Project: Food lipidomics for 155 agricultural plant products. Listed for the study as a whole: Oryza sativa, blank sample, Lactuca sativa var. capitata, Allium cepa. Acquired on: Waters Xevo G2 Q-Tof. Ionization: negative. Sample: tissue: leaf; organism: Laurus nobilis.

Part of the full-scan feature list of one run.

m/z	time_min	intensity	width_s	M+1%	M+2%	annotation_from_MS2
221.842	0.08	1.2e3	2	-	-
195.808	0.10	1.2e3	3	-	-
180.842	0.11	9.5e2	1	-	-
144.883	0.12	9.0e2	1	-	-
221.842	0.13	1.1e3	4	-	-
197.809	0.14	1.1e3	6	-	-
180.839	0.20	1.1e3	4	-	-
191.019	0.22	4.2e3	11	-	-
1151.252	0.22	3.4e3	9	71	-
719.157	0.23	3.2e3	7	54	-
499.097	0.23	1.4e3	9	-	-
863.685	0.23	9.8e2	7	-	-
1154.257	0.23	9.0e2	9	-	-
577.138	0.26	5.0e4	9	33	-
305.067	0.26	4.3e4	9	16	-	C15H13O7-
863.188	0.26	3.7e4	7	46	-
287.057	0.26	1.9e4	6	-	-
303.051	0.26	1.4e4	9	23	-
341.109	0.26	1.3e4	7	-	-
575.123	0.26	9.1e3	9	40	-
112.987	0.26	7.6e3	6	-	-
425.089	0.26	6.0e3	7	25	-
259.062	0.26	6.0e3	8	-	-
101.023	0.26	5.9e3	7	-	-
593.137	0.26	4.8e3	7	-	-
861.171	0.26	4.7e3	7	65	-
623.162	0.26	4.5e3	8	-	-
179.056	0.26	4.4e3	7	-	-
149.046	0.26	3.7e3	7	-	-
131.033	0.26	2.7e3	7	-	-
125.023	0.26	2.7e3	9	-	-
275.056	0.26	2.7e3	7	-	-
179.035	0.26	2.4e3	8	-	-
100.932	0.26	1.5e3	12	-	-
879.190	0.26	1.5e3	7	-	-
158.976	0.26	1.4e3	9	-	-
151.040	0.26	1.3e3	7	-	-
115.004	0.26	1.3e3	9	-	-
289.072	0.29	3.3e5	8	17	-
447.095	0.29	5.4e4	8	25	5
173.009	0.29	3.7e4	6	-	-
431.100	0.29	3.0e4	8	-	-
463.091	0.29	2.9e4	8	27	-
245.082	0.29	1.3e4	11	-	-
595.148	0.29	3.2e3	8	-	-
285.039	0.29	2.9e3	8	-	-
591.121	0.29	2.8e3	7	-	-
129.018	0.29	2.3e3	6	-	-
111.008	0.33	2.4e3	9	-	-
135.029	0.33	2.4e3	6	-	-
383.209	0.33	2.1e3	6	-	-
263.127	0.33	1.6e3	10	-	-
753.183	0.33	1.1e3	14	-	-
287.186	0.36	9.7e3	7	16	-
739.172	0.36	4.5e3	14	43	-
265.144	0.36	1.7e3	9	-	-
559.291	0.36	9.5e2	8	-	-
723.175	0.40	5.6e4	16	45	13
723.679	0.40	2.9e3	19	-	-
317.197	0.40	2.6e3	9	29	-
269.176	0.40	2.5e3	6	-	-
741.186	0.40	2.2e3	10	42	16
271.192	0.41	6.0e4	6	17	3
307.167	0.41	2.0e3	6	13	-
787.179	0.41	1.4e3	7	-	-
134.864	0.41	9.2e2	5	-	-
249.150	0.47	4.4e3	13	-	-
726.186	0.48	1.5e3	17	-	-
759.151	0.48	1.5e3	9	32	-
786.173	0.49	3.0e3	12	42	-
737.198	0.51	1.5e3	4	45	-
724.181	0.62	1.0e3	3	-	-
737.188	0.65	1.2e3	4	-	-
723.670	0.65	1.4e3	2	-	-
723.686	0.69	8.9e2	2	-	-
210.949	0.76	1.7e3	5	-	-
100.934	0.76	1.2e3	2	-	-
178.842	0.77	5.6e3	9	-	-
293.177	0.77	1.1e3	2	-	-
158.976	0.77	1.0e3	8	-	-
176.843	0.78	3.3e3	9	-	-
180.840	0.78	2.7e3	8	-	-
100.933	0.79	1.4e3	8	-	-
219.846	0.80	2.5e3	8	15	-
162.833	0.81	8.8e2	3	-	-
723.175	0.82	8.7e2	5	-	-
191.022	0.83	1.1e3	6	-	-
221.843	0.84	1.9e3	9	-	-
197.809	0.91	8.8e2	4	-	-
109.040	0.92	1.0e3	1	-	-
221.840	0.97	9.1e2	4	-	-
197.808	0.97	8.8e2	5	-	-
219.844	1.16	1.2e3	1	-	-
100.933	1.16	9.4e2	4	-	-
257.816	1.19	8.7e2	1	-	-
721.368	1.21	9.1e2	2	-	-
219.848	1.23	2.0e3	8	-	-
180.839	1.24	9.3e2	3	-	-
221.844	1.24	1.1e3	12	-	-
721.360	1.26	1.0e3	3	-	-
197.809	1.27	1.2e3	6	-	-
195.812	1.29	9.1e2	2	-	-
219.844	1.30	1.5e3	5	-	-
721.372	1.30	9.8e2	4	-	-
221.848	1.34	9.4e2	2	-	-
100.932	1.36	1.2e3	2	-	-
100.934	1.41	1.2e3	3	-	-
219.846	1.41	1.7e3	13	-	-
221.843	1.42	1.2e3	11	-	-
233.155	1.44	3.1e3	6	-	-
195.810	1.44	1.0e3	5	-	-
180.840	1.45	1.5e3	12	-	-
180.843	1.46	1.3e3	2	-	-
195.813	1.48	1.1e3	4	-	-
559.316	1.52	3.2e3	5	28	-
560.314	1.60	1.2e3	2	-	-
221.844	1.60	1.1e3	6	-	-
180.837	1.63	1.8e3	2	-	-
221.844	1.71	1.3e3	6	-	-
176.843	1.72	1.6e3	9	-	-
219.844	1.74	1.4e3	2	-	-
503.335	1.77	9.3e2	3	-	-
485.285	1.80	1.4e4	4	30	6
613.233	1.88	2.3e3	4	50	34
199.804	1.88	9.7e2	2	-	-
176.843	1.89	1.3e3	14	-	-
219.846	1.91	2.1e3	25	-	-
221.842	1.91	9.0e2	6	-	-
452.278	1.92	8.8e2	3	-	-
197.808	1.94	1.7e3	26	-	-
195.813	1.94	8.9e2	3	-	-
158.976	1.95	1.0e3	3	-	-
176.845	1.99	1.4e3	4	-	-
221.842	2.06	1.3e3	4	-	-
176.842	2.08	1.7e3	6	-	-
195.806	2.08	1.1e3	3	-	-
100.931	2.09	1.2e3	2	-	-
191.018	2.14	1.1e3	12	-	-
610.375	2.18	1.5e4	5	40	9
600.351	2.19	1.2e3	6	39	28
550.357	2.20	1.8e3	6	31	-
627.371	2.21	8.7e2	6	-	-
109.040	2.23	1.0e3	9	-	-
178.842	2.26	2.5e3	38	-	-
100.934	2.28	1.4e3	19	-	-
158.976	2.30	1.2e3	1	-	-
195.810	2.31	1.1e3	13	-	-
191.021	2.31	1.2e3	1	-	-
195.812	2.36	1.2e3	8	-	-
180.840	2.36	1.1e3	13	-	-
219.845	2.36	1.6e3	9	-	-
277.217	2.39	2.7e3	3	23	-
219.850	2.39	1.3e3	2	-	-
191.020	2.42	9.0e2	5	-	-
221.844	2.43	9.9e2	2	-	-
645.419	2.44	1.8e3	2	-	-
219.848	2.45	1.0e3	2	-	-
195.808	2.47	9.0e2	4	-	-
355.288	2.47	1.3e3	2	-	-
195.811	2.50	1.3e3	5	-	-
219.846	2.53	1.1e3	6	-	-
197.808	2.61	1.4e3	30	-	-
257.822	2.64	9.7e2	1	-	-
279.234	2.67	2.6e3	3	-	-
191.019	2.67	8.9e2	3	-	-
255.820	2.67	8.7e2	3	-	-
369.301	2.68	2.5e3	3	-	-
178.842	2.68	2.1e3	9	-	-
195.808	2.69	1.2e3	4	-	-
353.306	2.70	9.1e2	3	-	-
967.570	2.70	1.3e3	4	-	-
219.845	2.72	1.2e3	3	-	-
100.933	2.73	1.6e3	15	-	-
219.843	2.78	8.9e2	2	-	-
355.320	2.78	2.2e3	1	-	-
355.324	2.80	2.1e3	3	-	-
377.307	2.81	6.9e3	3	27	5
100.934	2.86	1.9e3	23	-	-
197.809	2.86	1.6e3	16	-	-
411.351	2.87	1.2e3	3	-	-
383.318	2.89	6.8e3	3	24	-
255.233	2.91	1.8e3	3	-	-
367.326	2.91	3.1e3	3	-	-
856.541	2.91	1.3e3	4	78	21
367.321	2.92	2.7e3	4	-	-
176.843	2.92	1.6e3	24	-	-
851.522	2.95	2.5e3	4	48	-
805.515	2.95	1.3e3	4	-	-
841.499	2.95	1.6e3	3	57	29
219.847	2.95	1.2e3	2	-	-
195.814	2.97	1.1e3	3	-	-
178.843	2.98	2.1e3	28	-	-
369.340	3.00	2.2e3	3	-	-
191.020	3.00	8.7e2	13	-	-
191.022	3.01	9.2e2	3	-	-
367.317	3.08	1.1e3	3	-	-
397.333	3.09	1.6e4	3	26	-
858.557	3.09	3.4e3	6	55	17
858.552	3.10	3.2e3	5	58	18
381.340	3.11	7.2e3	3	25	-
109.041	3.14	1.0e3	1	-	-
406.337	3.15	1.1e3	3	-	-
191.020	3.15	1.1e3	2	-	-
405.340	3.16	3.0e3	3	-	-
180.839	3.17	1.0e3	13	-	-
619.420	3.17	1.6e3	3	-	-
383.355	3.19	6.9e3	4	30	-
195.811	3.19	9.8e2	9	-	-
219.848	3.19	9.4e2	8	-	-
837.487	3.20	4.4e4	4	54	19
937.423	3.20	9.9e2	2	-	-
935.452	3.20	9.3e2	4	-	-
197.809	3.22	1.3e3	12	-	-
834.554	3.23	5.1e3	4	58	14
835.550	3.24	2.2e3	5	33	-
447.351	3.24	1.2e3	4	-	-
191.019	3.24	9.4e2	7	-	-
607.425	3.26	6.8e3	3	35	8
176.842	3.26	1.9e3	4	-	-
953.558	3.26	1.4e3	4	49	-
411.348	3.28	5.2e3	3	23	-
381.339	3.30	2.3e3	6	22	-
813.484	3.30	2.1e3	4	66	19
100.933	3.30	1.5e3	19	-	-
395.354	3.31	2.8e4	3	27	4
158.976	3.31	1.8e3	37	-	-
665.424	3.31	1.4e3	4	-	-
736.496	3.32	1.6e3	3	-	-
283.267	3.34	1.0e3	3	-	-
109.041	3.35	1.2e3	2	-	-
100.935	3.35	1.4e3	7	-	-
839.503	3.38	4.0e4	4	48	19
967.570	3.38	3.1e3	4	-	-
621.440	3.39	3.9e4	5	40	-
397.369	3.39	2.2e3	4	-	-
614.412	3.39	1.3e3	5	-	-
848.575	3.39	1.2e3	5	-	-
611.411	3.41	7.2e3	6	40	-
525.454	3.43	5.1e3	3	-	-
955.565	3.43	2.4e3	3	34	-
425.365	3.46	1.2e4	4	27	-
738.509	3.47	2.7e3	4	-	-
409.370	3.49	8.5e3	6	25	-
981.584	3.52	2.5e5	7	59	22
815.503	3.52	2.0e5	7	-	-
935.578	3.52	2.4e4	5	-	-
998.577	3.52	9.7e3	8	55	-
995.599	3.52	7.7e3	5	-	-
1095.563	3.52	5.0e3	7	-	-
937.581	3.52	4.8e3	7	-	-
791.499	3.52	3.1e3	11	-	-
741.476	3.55	2.5e4	5	-	-
831.510	3.55	9.8e3	8	58	-
191.021	3.55	1.0e3	24	-	-
957.583	3.61	1.1e4	4	55	-
355.326	3.61	1.5e3	10	-	-
805.513	3.63	9.5e3	5	-	-
734.479	3.63	4.7e3	6	-	-
823.534	3.63	4.5e3	6	-	-
793.520	3.66	2.9e3	7	62	-
817.517	3.68	3.5e4	7	-	-
423.385	3.68	2.2e4	8	26	-
973.571	3.68	4.0e3	7	59	40
707.472	3.68	2.1e3	10	-	-
983.598	3.72	5.9e4	6	60	-
743.490	3.72	4.1e4	9	48	-	PG 34:3, C40H73O10P [M-H]-
937.592	3.72	6.6e3	8	-	-
1488.985	3.72	4.3e3	8	-	-
843.420	3.72	2.2e3	12	65	-
844.530	3.74	3.4e3	14	-	-
446.377	3.74	2.9e3	4	-	-
758.543	3.76	1.8e4	5	48	-	C41H76NO11-
836.519	3.76	1.5e4	8	52	-
712.536	3.76	8.5e3	5	-	-
933.507	3.76	6.0e3	5	-	-
819.528	3.79	4.7e5	7	50	17
773.523	3.79	9.9e3	7	55	-
1595.060	3.79	8.5e3	5	-	-
809.501	3.79	6.9e3	7	50	52
1520.032	3.79	6.4e3	7	-	-
859.546	3.79	2.4e3	6	-	-
158.975	3.79	2.3e3	10	13	-
857.547	3.79	1.8e3	9	-	-
1550.053	3.79	1.6e3	11	-	-
745.504	3.83	2.2e4	8	-	-	PG 34:2, C40H75O10P [M-H]-
824.549	3.83	6.7e3	18	58	-
843.533	3.83	6.0e3	8	-	-
683.467	3.83	3.5e3	8	-	-
793.520	3.83	3.1e3	6	-	-
807.528	3.83	1.8e3	9	45	-
845.544	3.83	1.3e3	12	-	-
959.597	3.86	1.5e5	6	59	19
949.572	3.86	5.1e3	6	-	-
719.490	3.86	4.4e3	6	53	-
998.618	3.86	3.3e3	10	-	-
951.565	3.86	2.7e3	6	-	-
982.491	3.86	1.0e3	11	-	-
180.841	3.86	9.7e2	32	-	-
977.577	3.89	3.9e3	8	-	-
796.535	3.89	3.4e3	8	-	-
191.017	3.89	9.2e2	15	-	-
986.616	3.93	1.9e4	8	-	-
988.615	3.93	1.7e3	10	-	-
721.507	3.96	8.6e3	10	43	-	PG 32:0, C38H75O10P [M-H]-
821.545	3.99	1.3e5	8	56	-
800.547	3.99	1.9e4	10	51	18	PC 34:3, C42H78NO8P [M+HCOO]-
712.494	3.99	1.6e4	10	45	10	PE 34:3, C39H72NO8P [M-H]-
838.537	3.99	8.4e3	8	49	16
811.518	3.99	7.1e3	10	65	-
775.538	3.99	3.4e3	6	50	-
383.356	3.99	1.1e3	10	-	-
747.521	4.02	2.5e4	6	39	12	PG 34:1, C40H77O10P [M-H]-
738.510	4.02	1.1e4	6	-	-	PE 36:4, C41H74NO8P [M-H]-
685.481	4.02	3.6e3	8	-	-
826.564	4.06	8.1e3	10	55	-
973.614	4.06	5.4e3	17	92	-
451.418	4.06	3.4e3	5	-	-
961.614	4.09	3.5e4	6	60	16
915.607	4.09	3.6e3	6	-	-
978.599	4.09	3.6e3	4	55	-
953.586	4.09	1.5e3	4	-	-
1000.627	4.09	1.3e3	4	-	-
191.021	4.09	9.8e2	6	-	-
999.633	4.10	1.3e3	10	-	-
988.637	4.12	4.0e3	12	-	-
693.457	4.12	2.2e3	13	-	-
1004.621	4.13	1.5e3	4	43	-
790.519	4.15	1.2e3	5	-	-
797.544	4.16	4.2e4	5	49	-
814.537	4.16	6.8e3	7	53	24
787.517	4.16	5.8e3	3	55	-
751.537	4.16	1.3e3	3	-	-
837.576	4.18	1.2e3	7	-	-
823.561	4.21	3.8e4	6	51	-
714.510	4.21	2.5e4	6	42	10	PE 34:2, C39H74NO8P [M-H]-
987.631	4.21	1.7e4	13	-	-
840.549	4.21	7.2e3	6	41	9
813.532	4.21	4.3e3	6	-	-
989.634	4.21	2.7e3	7	34	-
941.620	4.21	1.4e3	11	-	-
862.568	4.21	1.0e3	6	-	-
802.563	4.24	1.5e4	9	48	14	C43H81NO10P-
987.627	4.24	9.9e3	11	-	-
975.627	4.24	1.8e3	5	-	-
687.496	4.27	1.4e3	10	-	-
828.579	4.28	4.1e3	13	-	-
740.528	4.28	2.5e3	9	47	-
742.546	4.28	1.2e3	8	-	-
819.554	4.31	1.2e3	15	39	-
967.511	4.31	1.2e3	6	-	-
963.629	4.32	1.4e4	6	54	-
953.601	4.32	7.5e3	5	-	-
980.620	4.32	3.9e3	5	64	32
955.598	4.32	3.2e3	5	-	-
839.549	4.32	1.9e3	5	-	-
472.416	4.32	1.7e3	5	-	-
917.624	4.32	1.4e3	6	67	-
792.542	4.32	1.3e3	13	-	-
829.581	4.34	3.6e3	9	-	-
176.844	4.34	3.2e3	7	-	-
467.449	4.34	3.1e3	5	-	-
180.840	4.34	2.4e3	6	-	-
693.450	4.34	2.0e3	28	-	-
158.976	4.34	1.9e3	8	-	-
812.570	4.34	9.6e2	8	-	-
465.435	4.34	9.2e2	10	31	-
669.452	4.37	5.5e3	12	50	-
178.843	4.37	5.1e3	7	-	-
695.470	4.37	2.5e3	23	54	-
100.933	4.37	2.1e3	8	-	-
850.593	4.37	1.6e3	8	-	-
824.578	4.37	1.5e3	5	-	-
775.552	4.37	1.2e3	6	-	-
793.527	4.37	1.1e3	6	55	28
691.439	4.37	1.0e3	5	-	-
697.483	4.37	9.9e2	6	-	-
845.567	4.37	8.8e2	8	-	-
789.529	4.39	9.2e3	4	60	-
816.553	4.39	7.1e3	5	-	-
191.020	4.39	1.5e3	10	-	-
818.557	4.39	9.4e2	12	-	-
799.559	4.40	1.2e4	7	61	-
913.531	4.40	1.3e3	3	-	-
989.641	4.43	2.7e3	4	46	-
439.380	4.43	1.4e3	5	38	-
1015.553	4.43	9.5e2	5	-	-
1065.491	4.45	8.0e3	7	80	42
990.535	4.45	3.9e3	8	79	-
989.545	4.45	2.2e3	6	-	-
1019.518	4.45	1.4e3	8	-	-
951.514	4.47	2.7e5	6	76	44
965.533	4.47	7.8e3	8	68	-
968.506	4.47	7.6e3	7	86	46
941.485	4.47	3.2e3	8	71	76
1039.541	4.47	1.6e3	9	-	-
1097.538	4.47	1.4e3	6	95	51
1001.540	4.47	1.0e3	7	-	-
1017.539	4.47	9.4e2	8	94	-
965.524	4.49	5.1e3	8	-	-
716.527	4.49	1.7e3	8	40	-
